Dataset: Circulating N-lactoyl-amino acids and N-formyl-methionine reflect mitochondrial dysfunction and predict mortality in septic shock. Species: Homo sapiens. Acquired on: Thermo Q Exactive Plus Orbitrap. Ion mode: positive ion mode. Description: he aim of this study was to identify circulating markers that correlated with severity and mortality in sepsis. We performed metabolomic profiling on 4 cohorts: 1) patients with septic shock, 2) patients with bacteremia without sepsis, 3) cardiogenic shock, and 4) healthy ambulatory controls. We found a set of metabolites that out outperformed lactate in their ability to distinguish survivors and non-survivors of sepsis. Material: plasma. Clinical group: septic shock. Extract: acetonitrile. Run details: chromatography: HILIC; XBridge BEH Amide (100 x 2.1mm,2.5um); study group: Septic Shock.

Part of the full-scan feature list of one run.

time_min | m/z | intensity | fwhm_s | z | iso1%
5.10 | 481.132 | 1.5e6 | 17 | 1 | 22
5.10 | 165.055 | 1.4e6 | 12 | 1 | 9
5.10 | 174.087 | 1.1e6 | 16 | 1 | 9
5.10 | 174.124 | 1.0e6 | 6 | - | -
5.10 | 567.277 | 9.3e5 | 5 | 1 | 30
5.10 | 197.053 | 9.0e5 | 7 | - | -
5.10 | 118.123 | 7.3e5 | 9 | - | -
5.10 | 116.085 | 5.8e5 | 7 | - | -
5.10 | 145.108 | 5.6e5 | 9 | - | -
5.10 | 116.058 | 5.1e5 | 7 | - | -
5.10 | 130.050 | 4.4e5 | 16 | - | -
5.10 | 187.071 | 2.9e5 | 8 | - | -
5.10 | 227.083 | 2.9e5 | 9 | - | -
5.10 | 230.113 | 2.9e5 | 5 | - | -
5.10 | 396.150 | 2.6e5 | 7 | - | -
5.10 | 643.379 | 2.4e5 | 6 | - | -
5.10 | 403.142 | 2.3e5 | 15 | - | -
5.10 | 113.035 | 1.9e5 | 16 | - | -
5.10 | 645.348 | 1.9e5 | 7 | - | -
5.10 | 198.076 | 1.8e5 | 10 | - | -
5.10 | 95.024 | 1.7e5 | 12 | - | -
5.10 | 115.062 | 1.6e5 | 7 | - | -
5.10 | 144.982 | 1.5e5 | 12 | - | -
5.10 | 194.048 | 1.5e5 | 13 | - | -
5.10 | 95.049 | 1.5e5 | 13 | - | -
5.10 | 266.102 | 1.4e5 | 7 | - | -
5.10 | 220.030 | 1.4e5 | 14 | - | -
5.10 | 488.178 | 1.2e5 | 5 | - | -
5.10 | 501.198 | 1.1e5 | 15 | - | -
5.10 | 133.105 | 9.1e4 | 8 | - | -
5.10 | 201.484 | 8.9e4 | 9 | - | -
5.12 | 150.077 | 8.4e5 | 6 | - | -
5.12 | 648.335 | 8.0e5 | 7 | 1 | 26
5.12 | 225.047 | 7.4e5 | 15 | - | -
5.12 | 156.077 | 5.6e5 | 15 | - | -
5.12 | 626.353 | 5.6e5 | 5 | - | -
5.12 | 86.060 | 4.3e5 | 21 | - | -
5.12 | 240.095 | 3.7e5 | 5 | - | -
5.12 | 114.055 | 3.3e5 | 15 | - | -
5.12 | 236.095 | 2.8e5 | 7 | - | -
5.12 | 147.044 | 2.7e5 | 6 | - | -
5.12 | 84.044 | 2.7e5 | 19 | - | -
5.12 | 273.058 | 2.5e5 | 5 | - | -
5.12 | 160.060 | 2.0e5 | 9 | - | -
5.12 | 126.055 | 2.0e5 | 10 | - | -
5.12 | 196.082 | 1.7e5 | 8 | - | -
5.12 | 220.118 | 1.7e5 | 5 | - | -
5.12 | 147.113 | 1.5e5 | 16 | - | -
5.12 | 242.068 | 1.5e5 | 13 | - | -
5.12 | 466.197 | 1.5e5 | 7 | - | -
5.12 | 283.116 | 1.3e5 | 13 | - | -
5.12 | 137.079 | 1.1e5 | 10 | - | -
5.12 | 103.050 | 1.0e5 | 16 | - | -
5.12 | 185.056 | 1.0e5 | 7 | - | -
5.12 | 204.640 | 8.7e4 | 9 | - | -
5.12 | 129.055 | 7.6e4 | 5 | - | -
5.14 | 119.016 | 7.8e5 | 8 | - | -
5.14 | 307.111 | 5.3e5 | 5 | - | -
5.14 | 209.092 | 5.0e5 | 9 | - | -
5.14 | 406.083 | 4.0e5 | 5 | - | -
5.14 | 221.113 | 3.1e5 | 5 | - | -
5.14 | 160.042 | 2.9e5 | 8 | - | -
5.14 | 87.044 | 2.9e5 | 6 | - | -
5.14 | 331.128 | 2.9e5 | 5 | - | -
5.14 | 142.063 | 2.9e5 | 5 | - | -
5.14 | 186.076 | 2.8e5 | 6 | - | -
5.14 | 110.071 | 2.3e5 | 13 | - | -
5.14 | 118.065 | 1.8e5 | 10 | - | -
5.14 | 210.073 | 1.7e5 | 7 | - | -
5.14 | 218.114 | 1.6e5 | 6 | - | -
5.14 | 201.087 | 1.5e5 | 8 | - | -
5.14 | 351.101 | 1.4e5 | 7 | - | -
5.14 | 128.053 | 1.1e5 | 10 | - | -
5.14 | 92.030 | 9.6e4 | 7 | - | -
5.14 | 92.037 | 6.4e4 | 9 | - | -
5.16 | 148.051 | 9.4e5 | 6 | - | -
5.16 | 133.061 | 8.8e5 | 5 | - | -
5.16 | 115.050 | 7.0e5 | 5 | - | -
5.16 | 111.055 | 6.7e5 | 13 | - | -
5.16 | 149.043 | 6.7e5 | 6 | - | -
5.16 | 147.076 | 5.1e5 | 14 | - | -
5.16 | 454.601 | 4.7e5 | 7 | - | -
5.16 | 213.123 | 3.8e5 | 14 | - | -
5.16 | 554.144 | 3.4e5 | 5 | - | -
5.16 | 91.054 | 3.1e5 | 8 | - | -
5.16 | 209.083 | 3.0e5 | 8 | - | -
5.16 | 123.055 | 3.0e5 | 6 | - | -
5.16 | 271.578 | 2.6e5 | 3 | - | -
5.16 | 155.043 | 2.3e5 | 9 | - | -
5.16 | 80.948 | 2.1e5 | 13 | - | -
5.16 | 386.146 | 1.7e5 | 8 | - | -
5.16 | 168.066 | 1.4e5 | 5 | - | -
5.16 | 413.096 | 1.3e5 | 14 | - | -
5.16 | 227.103 | 1.2e5 | 13 | - | -
5.16 | 408.179 | 1.1e5 | 8 | - | -
5.16 | 481.217 | 1.1e5 | 8 | - | -
5.16 | 96.044 | 1.1e5 | 22 | - | -
5.16 | 376.179 | 1.0e5 | 6 | - | -
5.16 | 104.053 | 8.6e4 | 9 | - | -
5.16 | 82.945 | 7.6e4 | 10 | - | -
